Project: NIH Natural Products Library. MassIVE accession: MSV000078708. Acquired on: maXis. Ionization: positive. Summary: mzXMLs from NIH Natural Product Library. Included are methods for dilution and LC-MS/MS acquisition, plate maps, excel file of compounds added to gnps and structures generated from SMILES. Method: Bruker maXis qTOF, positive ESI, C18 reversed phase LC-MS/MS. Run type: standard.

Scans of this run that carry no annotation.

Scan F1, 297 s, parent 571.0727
168.105,8 169.098,8 207.094,6 254.073,8 283.109,7 295.221,7 309.072,8 312.926,6 327.203,7 345.048,8 345.925,7 349.015,7 350.109,8 370.834,6 371.209,10 374.148,10 375.146,7 376.153,14 399.232,10 406.077,7 407.751,8 426.197,8 453.043,10 456.190,7 459.202,9 468.269,10 469.292,9 470.272,7 471.210,100 471.658,6 472.218,26 473.208,20 474.238,6 502.351,7 529.380,6 569.290,6

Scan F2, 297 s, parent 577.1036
135.009,71 161.023,58 214.899,87 219.012,53 243.122,78 246.101,42 247.139,42 259.139,65 260.856,47 275.119,42 278.135,42 284.064,62 299.129,54 303.052,44 307.985,51 311.182,43 331.958,43 339.855,44 340.160,72 371.021,51 375.813,48 398.445,52 399.200,43 404.959,42 412.219,96 412.256,63 417.096,56 417.857,63 454.985,49 455.219,43 460.871,44 471.196,49 473.206,91 474.206,100 539.461,52 539.535,62

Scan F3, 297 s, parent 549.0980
112.075,16 125.017,22 142.043,20 183.146,58 209.133,16 210.883,23 211.153,19 212.882,16 213.159,16 232.148,24 241.111,43 243.001,27 264.194,17 266.925,17 280.195,16 300.794,19 300.928,16 309.189,22 347.111,15 348.231,18 349.097,17 352.177,32 354.177,15 363.845,17 367.175,16 371.098,16 379.162,17 387.015,20 394.700,15 435.127,19 437.005,17 449.232,100 450.243,20 451.225,15 452.230,19 491.305,16

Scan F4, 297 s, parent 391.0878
138.055,39 149.019,31 151.966,42 178.027,46 197.121,45 220.012,5 242.056,32 249.124,78 252.053,16 257.949,32 288.306,58 290.171,51 291.016,41 291.170,100 292.075,11 292.179,40 307.001,29 316.141,36 324.053,43 328.872,47 345.093,39 363.109,21

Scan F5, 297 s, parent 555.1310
112.072,34 121.060,50 154.091,55 183.098,33 199.116,25 209.092,38 220.124,28 233.972,23 243.101,41 250.171,33 258.112,14 273.053,39 281.147,41 292.876,47 293.067,49 309.069,28 319.158,100 320.174,23 329.154,27 342.882,30 350.892,5 354.192,26 377.857,28 401.095,46 452.226,45 472.207,39 505.877,27 549.129,30

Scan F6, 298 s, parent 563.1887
123.044,58 128.955,40 135.050,30 156.948,33 167.123,53 178.059,47 179.067,34 180.123,51 189.860,63 226.947,31 234.154,48 250.177,70 257.125,34 268.080,31 275.172,46 277.173,48 320.972,52 327.934,48 330.100,59 336.192,39 374.218,51 376.238,61 426.884,59 443.134,55 464.283,39 467.266,41 470.345,41 481.111,34 482.281,40 496.258,37 502.159,45 505.098,33 522.771,52 550.342,53 553.802,31 561.349,100

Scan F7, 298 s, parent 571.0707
106.950,25 120.020,18 132.986,16 156.950,19 164.936,20 173.015,17 224.987,15 268.135,15 270.896,19 294.202,20 323.337,19 325.150,22 338.202,15 338.286,17 340.927,16 349.085,12 349.123,13 353.072,12 360.856,15 361.835,15 379.836,15 382.389,13 398.214,12 409.078,15 429.049,20 436.069,19 461.020,20 467.306,13 468.253,19 471.211,100 472.214,50 473.206,33 474.189,18 474.220,21 551.186,21 561.476,15

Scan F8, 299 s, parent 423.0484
109.079,18 116.057,19 119.059,15 131.060,15 131.994,19 132.947,16 149.072,100 149.109,15 152.895,15 156.079,17 174.132,17 176.887,12 176.935,12 208.034,9 217.058,8 225.184,13 231.060,23 242.933,17 259.061,14 260.053,17 273.105,9 283.152,10 284.151,13 287.123,11 295.186,11 299.886,20 313.207,10 315.105,15 321.132,12 331.211,11 343.275,13 349.115,12 350.120,17 351.111,13 355.115,12 406.177,10

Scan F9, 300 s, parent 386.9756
147.044,29 153.008,31 157.989,36 162.025,31 163.050,39 163.118,27 163.195,31 166.060,30 167.064,29 174.794,40 179.078,33 195.014,36 215.092,37 227.064,32 238.059,28 239.060,28 243.939,36 252.034,29 253.049,41 253.921,31 257.038,33 266.050,34 272.925,29 295.056,100 298.032,30 299.053,29 325.074,45 328.100,44 329.108,31 339.052,33 341.058,59 353.057,43 354.068,57 356.042,29 356.115,33 384.205,31

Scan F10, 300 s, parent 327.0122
95.085,16 97.024,21 107.049,26 109.100,13 115.051,14 119.084,18 120.051,21 147.072,14 162.895,18 163.040,100 164.042,22 165.087,12 184.882,16 235.930,10 304.946,13 324.175,14

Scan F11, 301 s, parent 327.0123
96.920,25 101.947,40 107.048,52 119.055,50 119.084,41 124.077,9 140.916,29 162.022,4 162.956,32 163.038,100 171.101,28 171.122,29 175.039,33 227.156,30 324.863,13

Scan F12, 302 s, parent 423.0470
107.060,65 149.071,100 150.074,30 170.992,37 179.155,5 190.922,42 191.112,40 215.118,38 217.084,35 231.058,44 231.827,33 242.911,17 247.129,34 251.109,34 256.076,37 259.059,34 271.155,39 283.125,46 287.124,31 295.197,41 302.944,60 306.116,35 316.106,31 349.115,72 407.389,5 417.157,40

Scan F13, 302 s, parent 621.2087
138.095,14 153.092,12 159.014,12 198.100,16 217.113,14 218.097,19 253.005,12 261.947,16 282.904,13 284.876,13 304.071,13 308.069,17 309.740,14 321.072,13 342.417,19 349.103,100 350.109,49 352.332,15 355.023,13 365.841,14 387.113,15 391.235,13 395.233,15 424.846,15 445.979,12 475.447,15 479.248,14 488.357,15 511.392,15 522.574,12 539.437,12 545.346,21 546.379,13 559.775,14 576.917,14 577.534,12

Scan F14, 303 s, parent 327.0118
97.031,22 106.901,14 107.058,27 109.099,20 110.974,20 115.011,18 115.058,34 116.841,11 117.074,19 119.049,60 119.089,16 121.097,18 131.909,5 132.046,7 135.115,13 147.038,10 147.082,18 163.040,100 164.043,18 164.805,5 164.971,7 173.885,25 175.034,17 191.062,10 232.272,7 248.875,18

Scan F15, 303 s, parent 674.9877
120.015,6 149.012,7 165.862,4 187.074,11 188.108,5 204.086,5 205.042,4 232.048,5 240.961,4 241.870,8 242.917,4 243.948,6 258.908,4 321.843,6 333.210,4 336.929,5 349.015,4 349.056,5 349.104,100 350.103,12 351.121,5 353.192,5 354.154,5 410.855,4 414.753,5 457.876,4 461.277,4 462.851,6 475.438,5 487.219,6 487.346,4 537.202,9 538.227,5 569.874,4 604.341,6 673.257,5

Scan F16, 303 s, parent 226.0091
101.949,15 113.939,17 114.137,15 120.955,12 128.052,7 128.966,10 132.903,10 133.066,10 139.049,11 140.049,16 144.047,9 147.007,11 147.046,17 147.976,14 154.066,33 155.072,28 155.105,9 156.967,3 163.042,10 165.007,13 166.067,42 167.070,21 168.076,14 175.039,8 182.057,12 183.069,100 184.001,8 184.049,4 184.075,25 192.035,9 198.097,13 201.142,10 207.085,14 211.068,12 213.056,12

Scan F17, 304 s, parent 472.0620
107.963,10 121.069,23 129.070,22 148.973,26 171.099,31 179.960,25 209.055,21 249.896,20 273.171,3 350.109,17 362.169,18 371.282,5 372.168,100 372.326,5 373.148,19 373.178,16 374.168,24 375.420,6 381.981,20 392.788,15 427.093,26 433.832,18 458.281,19

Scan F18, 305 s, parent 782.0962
223.084,6 247.051,5 250.183,4 254.244,4 260.788,6 269.294,4 288.965,5 312.869,4 318.957,7 332.792,4 338.195,5 339.162,6 346.199,5 349.919,5 350.105,6 351.194,5 356.085,4 356.194,100 357.200,16 358.205,8 359.304,4 390.165,5 397.230,4 400.176,13 401.180,7 409.171,4 451.959,5 456.245,49 457.247,16 458.260,6 504.856,4 516.849,5 537.406,5 593.829,4 692.336,4 694.574,4

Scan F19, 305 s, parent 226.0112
100.927,32 101.947,34 120.055,40 122.885,35 139.050,48 140.045,32 153.006,32 154.068,100 155.069,68 156.965,38 157.045,37 164.050,29 165.798,15 165.870,41 165.967,26 166.067,74 166.160,19 167.071,70 168.082,93 170.085,31 182.054,44 183.065,88 183.146,40 184.072,68 198.094,46 207.025,55

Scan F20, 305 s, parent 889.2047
259.144,1 356.194,100 357.197,27 358.200,3 400.186,15 401.185,3 456.246,56 457.249,17 458.250,3

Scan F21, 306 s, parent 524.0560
118.878,8 150.051,10 160.060,11 233.035,14 236.958,8 252.116,5 259.139,9 266.268,7 289.951,8 292.110,12 315.102,9 338.052,14 339.096,13 354.161,11 355.980,5 356.048,4 356.145,13 356.190,100 356.284,8 356.931,5 357.200,29 357.288,5 358.199,6 359.719,9 372.137,9 387.179,7 394.166,10 400.183,11 413.915,10 420.117,6 427.044,8 449.065,9 452.120,9 456.251,9 467.126,13 481.202,9

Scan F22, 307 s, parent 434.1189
99.860,1 100.079,1 114.054,2 116.093,1 117.159,2 119.970,2 120.003,1 121.065,100 122.068,9 123.081,1 138.092,8 139.096,2 139.119,1 156.965,1 167.116,1 169.134,47 169.179,1 170.134,3 177.009,2 179.891,1 190.122,2 191.120,2 192.148,1 197.129,5 197.166,1 213.125,2 236.848,1 237.159,12 241.109,1 334.212,3

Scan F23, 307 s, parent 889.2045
150.051,1 259.136,1 338.188,2 356.194,100 357.196,24 358.201,4 400.184,10 401.185,3 456.247,49 457.246,13 458.251,2

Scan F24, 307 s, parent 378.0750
112.992,22 121.064,100 134.071,21 169.136,23 170.132,36 188.010,24 192.134,30 217.075,32 233.056,10 233.077,19 237.154,26 239.006,21 250.740,26 252.091,19 293.947,13 295.867,19 303.055,22 319.085,5 339.086,30 349.659,3

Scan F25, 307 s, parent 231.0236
103.052,20 103.075,14 104.898,16 105.071,19 107.049,18 111.953,14 115.053,17 119.054,19 121.060,18 124.010,23 131.048,14 132.961,12 133.834,19 141.013,13 147.042,100 148.044,20 161.999,4 173.054,18 175.035,94 186.048,18 189.054,44 190.060,13 212.107,11 215.057,21

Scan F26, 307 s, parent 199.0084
103.053,25 105.032,8 115.059,17 115.079,9 116.061,14 126.037,8 127.055,11 128.061,60 129.067,16 130.037,8 130.078,10 131.049,18 133.026,12 135.047,11 138.947,9 139.055,9 139.944,8 141.072,20 143.085,8 144.087,8 145.061,8 150.044,9 151.054,7 151.089,8 152.062,100 153.067,47 154.074,38 155.085,8 159.039,8 169.064,8 174.976,11 176.982,7 181.083,8 184.055,8

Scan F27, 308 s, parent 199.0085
101.041,10 103.019,11 103.054,25 104.056,19 105.035,17 113.846,10 115.054,21 116.905,11 126.015,10 126.047,22 127.055,48 128.063,70 129.029,10 129.070,29 130.080,10 131.048,22 133.030,15 133.866,11 135.044,11 138.877,12 138.952,11 139.053,9 140.056,10 142.071,9 145.072,12 151.056,18 152.062,100 153.031,9 153.069,32 154.074,23 155.029,12 159.039,14 169.067,10 170.067,11 179.059,10 184.096,9

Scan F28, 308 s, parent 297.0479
96.128,1 97.962,2 101.011,2 105.075,2 106.879,2 107.050,31 107.084,2 108.053,4 119.050,14 120.051,1 121.095,1 131.056,3 135.044,4 136.050,1 139.102,2 153.074,2 159.043,3 159.087,1 160.912,1 162.803,1 163.040,100 163.082,1 164.042,14 165.040,3 172.048,1 175.043,2 185.058,2 187.036,2 200.993,1 212.122,1 218.035,1 229.087,2

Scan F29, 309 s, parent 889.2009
168.914,10 223.881,9 226.959,10 284.255,8 299.997,10 321.083,8 326.901,10 337.153,10 338.136,7 338.180,9 339.155,10 346.258,7 348.109,9 349.090,11 350.899,15 356.196,100 356.266,9 357.199,18 358.184,12 362.931,8 375.138,7 387.242,10 400.179,22 401.183,10 403.163,8 429.090,10 442.230,7 456.244,25 457.243,8 478.978,10 490.088,8 595.440,8 643.839,8 659.053,9 664.721,10 799.711,11

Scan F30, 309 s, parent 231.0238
100.999,59 102.898,60 103.055,63 115.058,49 117.034,27 119.048,47 147.046,92 148.049,37 151.021,53 158.067,36 168.066,53 175.040,100 175.121,13 176.043,76 179.216,29 189.046,34 199.031,26 201.049,40 208.037,61 228.259,41 229.087,41
